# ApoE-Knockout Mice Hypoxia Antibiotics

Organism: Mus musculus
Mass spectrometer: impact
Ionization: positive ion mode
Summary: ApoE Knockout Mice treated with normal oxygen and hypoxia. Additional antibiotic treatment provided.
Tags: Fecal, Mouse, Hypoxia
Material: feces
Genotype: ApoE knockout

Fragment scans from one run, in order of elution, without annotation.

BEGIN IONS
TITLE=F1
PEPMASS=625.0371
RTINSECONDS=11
623.0301 342
622.0286 999
558.0161 54
541.0093 49
540.0043 151
477.9892 63
475.9940 44
455.9857 43
393.9695 45
331.9530 33
END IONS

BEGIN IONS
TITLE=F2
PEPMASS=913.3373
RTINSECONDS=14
690.2390 104
658.2331 105
569.2256 117
529.2161 136
528.1899 148
407.1685 123
366.1375 820
328.1183 105
274.0930 326
205.0902 163
204.0865 999
197.0460 113
186.0757 297
168.0650 650
163.0594 176
138.0538 387
126.0550 196
121.0240 125
END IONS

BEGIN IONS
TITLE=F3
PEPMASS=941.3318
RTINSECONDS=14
732.2703 91
528.1999 184
422.1607 91
366.1381 495
325.1101 93
292.1020 216
291.1279 103
274.0901 319
256.0839 178
222.0888 103
205.0927 90
204.0863 999
186.0759 339
168.0654 344
167.0345 128
163.0597 468
145.0508 132
138.0537 395
END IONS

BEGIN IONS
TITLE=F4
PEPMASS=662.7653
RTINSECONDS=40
377.2022 333
366.1426 184
292.1003 161
274.0919 999
270.1428 143
204.0843 376
197.0427 323
189.1214 168
189.0865 180
186.0742 313
171.0756 129
168.0645 149
167.0328 400
151.0377 127
138.0544 170
126.0529 174
121.0271 272
83.0472 129
END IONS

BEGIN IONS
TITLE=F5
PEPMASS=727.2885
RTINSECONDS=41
507.2497 98
506.2440 261
417.1972 151
399.1852 182
318.1296 159
300.1181 176
292.1013 248
274.0918 999
256.0802 143
215.0539 103
214.0687 125
204.0856 291
197.0448 314
186.0762 219
173.0906 109
167.0322 241
126.0535 170
121.0275 125
END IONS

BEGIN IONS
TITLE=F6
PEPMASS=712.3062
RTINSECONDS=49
680.3640 286
679.3596 660
477.2843 125
476.2815 512
292.1011 270
275.0930 167
274.0912 999
256.0824 101
215.0554 104
214.0689 148
204.0876 194
197.0436 333
196.0597 115
179.0335 188
168.0640 108
167.0341 283
126.0533 119
121.0276 184
END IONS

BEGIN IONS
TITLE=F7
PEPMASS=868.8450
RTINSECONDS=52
789.3622 293
603.2965 129
574.2557 100
573.2510 268
555.2418 280
366.1381 89
292.1004 337
275.0941 130
274.0913 999
256.0805 141
217.1171 193
204.0855 270
197.0442 244
186.0750 113
179.0327 101
167.0324 239
126.0556 93
121.0290 96
END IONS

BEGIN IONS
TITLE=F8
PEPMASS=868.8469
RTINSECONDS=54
790.3646 106
789.3615 265
603.2971 174
573.2499 245
555.2405 231
369.1764 85
292.1021 281
275.0941 120
274.0912 999
256.0812 134
217.1187 142
204.0862 244
197.0439 163
186.0762 95
179.0352 96
167.0338 226
126.0534 86
121.0277 146
END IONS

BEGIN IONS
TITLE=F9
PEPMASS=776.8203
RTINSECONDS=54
606.3140 122
605.3124 363
516.2631 285
498.2531 144
417.1956 190
399.1860 129
292.1019 270
275.0919 161
274.0901 999
256.0807 141
229.1183 114
204.0846 211
197.0452 389
186.0741 128
179.0329 143
167.0320 335
138.0531 131
121.0265 125
END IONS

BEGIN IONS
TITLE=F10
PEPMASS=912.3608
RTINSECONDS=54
877.3954 170
876.3925 321
661.2827 128
660.2823 301
642.2709 143
603.2961 120
293.1025 80
292.1020 399
275.0930 123
274.0917 999
256.0793 134
217.1179 104
215.0540 90
204.0860 218
197.0428 113
186.0769 104
179.0362 84
167.0327 146
END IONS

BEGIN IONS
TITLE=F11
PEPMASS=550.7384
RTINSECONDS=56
444.2416 278
427.2336 146
274.0904 245
232.0764 129
230.1128 132
217.0847 117
216.1383 124
215.1387 999
214.0714 189
212.0985 141
197.0439 117
186.0782 228
185.0943 117
172.0601 137
167.0338 178
151.0394 136
126.0514 238
121.0273 189
END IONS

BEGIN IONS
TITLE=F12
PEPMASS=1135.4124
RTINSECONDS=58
857.3208 110
755.2766 89
657.2350 233
368.1465 103
367.1417 165
366.1367 603
292.1021 316
275.0914 86
274.0918 999
256.0772 93
205.0905 86
204.0863 715
197.0449 122
186.0758 170
168.0648 420
167.0342 142
138.0543 273
126.0547 114
END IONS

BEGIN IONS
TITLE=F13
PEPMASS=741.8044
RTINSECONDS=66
535.2786 152
534.2816 229
495.1735 202
399.1859 188
292.1004 267
274.0910 999
256.0796 178
214.0744 119
204.0852 330
197.0459 186
189.0834 121
186.0760 164
168.0671 220
167.0313 220
151.0376 160
144.0632 196
138.0533 144
126.0542 119
END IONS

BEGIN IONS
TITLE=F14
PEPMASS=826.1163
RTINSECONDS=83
624.0299 36
623.0297 182
622.0259 999
621.9483 72
540.0033 56
366.1410 39
324.1404 31
205.0973 125
204.0866 42
189.0721 66
188.0709 323
146.0577 55
END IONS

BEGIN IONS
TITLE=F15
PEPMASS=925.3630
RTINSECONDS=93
535.2744 173
534.2746 611
528.2972 135
495.1838 208
368.1239 419
366.1412 233
325.1394 274
324.1361 999
307.1101 336
292.1028 291
274.0922 321
209.0953 131
204.0862 531
186.0756 310
175.0868 263
174.0592 254
168.0689 206
160.0424 202
END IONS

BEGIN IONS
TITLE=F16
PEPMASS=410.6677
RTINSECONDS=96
312.1548 164
309.1637 308
291.1537 162
273.1428 323
255.1334 225
248.1356 177
244.1281 292
230.1227 153
226.1236 218
225.1221 754
208.0939 166
191.0799 150
160.0419 999
147.0778 227
130.0871 220
128.0719 678
114.0366 422
84.0830 209
END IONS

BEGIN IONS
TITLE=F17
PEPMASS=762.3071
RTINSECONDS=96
534.2681 247
388.1583 162
334.1195 174
324.1337 151
316.1022 282
306.1616 151
292.1032 378
274.0916 999
214.0720 183
204.0856 363
201.1246 206
197.0446 151
186.0762 259
179.0350 302
178.0494 162
167.0340 209
138.0546 262
126.0546 238
END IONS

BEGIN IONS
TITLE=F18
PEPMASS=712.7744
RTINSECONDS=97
435.2054 380
334.1115 389
316.1018 714
300.1197 212
292.1013 233
274.0912 999
256.0805 304
219.1350 342
204.0862 388
201.1221 188
197.0437 398
196.0611 342
186.0762 315
179.0339 782
167.0331 279
138.0538 176
126.0533 275
121.0284 210
END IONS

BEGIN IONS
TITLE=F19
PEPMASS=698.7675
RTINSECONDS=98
449.2057 238
316.1313 307
292.1030 309
275.0965 224
274.0916 999
256.0820 132
247.1089 265
215.0553 159
204.0865 440
197.0433 426
196.0614 187
186.0745 256
185.0904 183
179.0342 197
167.0342 301
138.0542 133
126.0547 212
121.0274 175
END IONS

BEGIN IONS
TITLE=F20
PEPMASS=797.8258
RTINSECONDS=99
605.3069 441
516.2642 291
498.2548 273
417.1949 171
399.1861 202
366.1371 264
334.1121 202
316.1020 628
292.1031 275
274.0912 999
229.1180 180
215.0576 214
204.0855 306
197.0435 300
186.0756 193
182.0428 169
179.0324 313
167.0341 361
END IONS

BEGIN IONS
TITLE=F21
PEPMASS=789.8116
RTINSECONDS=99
631.2899 272
627.3666 310
514.2160 225
431.2171 229
344.1805 660
292.1027 281
275.0972 305
274.0907 999
256.0847 209
227.0991 334
204.0863 319
197.0444 575
196.0601 256
186.0763 337
179.0279 242
167.0330 281
144.0675 225
126.0570 222
END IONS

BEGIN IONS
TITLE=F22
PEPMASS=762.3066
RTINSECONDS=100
535.2778 165
534.2746 503
399.1849 163
316.1010 573
306.1653 312
298.0915 161
292.1017 351
275.0934 161
274.0915 999
256.0798 184
229.1172 264
204.0870 197
197.0448 221
189.0863 186
186.0759 263
179.0320 248
167.0329 199
126.0557 193
END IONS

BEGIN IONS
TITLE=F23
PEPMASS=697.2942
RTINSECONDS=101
449.2048 164
446.2554 110
334.1420 110
316.1328 242
292.1010 306
275.0936 156
274.0914 999
256.0803 120
247.1101 174
232.0823 142
228.1328 111
204.0859 223
197.0452 330
196.0598 117
186.0765 203
167.0338 355
126.0544 130
121.0274 157
END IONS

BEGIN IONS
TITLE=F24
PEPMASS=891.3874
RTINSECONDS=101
760.3919 183
759.3865 381
684.3593 62
559.2717 136
512.1962 75
473.2410 175
472.2400 629
367.1429 69
366.1372 249
324.1348 88
274.0938 91
205.0907 114
204.0863 999
186.0752 626
168.0645 155
144.0653 147
138.0540 189
126.0546 297
END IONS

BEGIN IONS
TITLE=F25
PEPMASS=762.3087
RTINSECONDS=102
537.1937 190
534.2746 740
399.1851 208
334.1112 257
316.1027 625
306.1638 249
292.1018 314
275.0962 210
274.0905 999
256.0807 233
204.0867 347
197.0447 404
189.0868 226
186.0768 323
179.0327 542
168.0649 192
167.0335 455
126.0543 226
END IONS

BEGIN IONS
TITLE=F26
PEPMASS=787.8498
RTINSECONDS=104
628.3696 363
627.3696 468
411.2593 230
312.1896 221
292.1025 420
274.0906 999
256.0793 219
217.1178 134
204.0850 309
197.0448 437
196.0569 179
186.0776 198
184.0587 145
179.0344 248
167.0343 268
138.0556 192
126.0549 158
121.0277 145
END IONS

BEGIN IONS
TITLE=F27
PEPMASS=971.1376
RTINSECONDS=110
623.0312 129
622.0281 999
351.1181 54
350.1154 298
333.0905 40
211.0701 41
192.0475 148
174.0544 134
160.0421 128
106.0642 203
END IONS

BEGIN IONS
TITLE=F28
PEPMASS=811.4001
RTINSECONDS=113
752.4343 104
751.4332 245
292.1012 274
275.0948 137
274.0914 999
256.0804 138
215.1382 265
211.1436 96
204.0865 499
197.0443 196
186.0755 350
179.0333 110
168.0652 106
167.0327 252
144.0647 185
138.0540 132
126.0545 268
121.0283 105
END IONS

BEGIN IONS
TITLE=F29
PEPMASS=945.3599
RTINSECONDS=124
498.2850 85
481.2775 55
480.2744 132
478.2595 49
463.2679 91
462.2657 339
352.1144 34
351.1172 99
350.1161 448
337.2508 54
191.0806 201
162.0384 60
161.0444 102
160.0421 999
126.0208 42
END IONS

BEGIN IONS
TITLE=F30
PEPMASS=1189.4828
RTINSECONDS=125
1111.5392 85
1032.5914 60
1031.5875 140
1014.5810 60
1013.5795 122
516.2979 132
514.2824 105
499.2894 159
498.2875 575
496.2719 75
481.2797 172
480.2770 659
478.2608 141
464.2677 60
463.2700 227
462.2664 999
460.2503 73
337.2519 104
END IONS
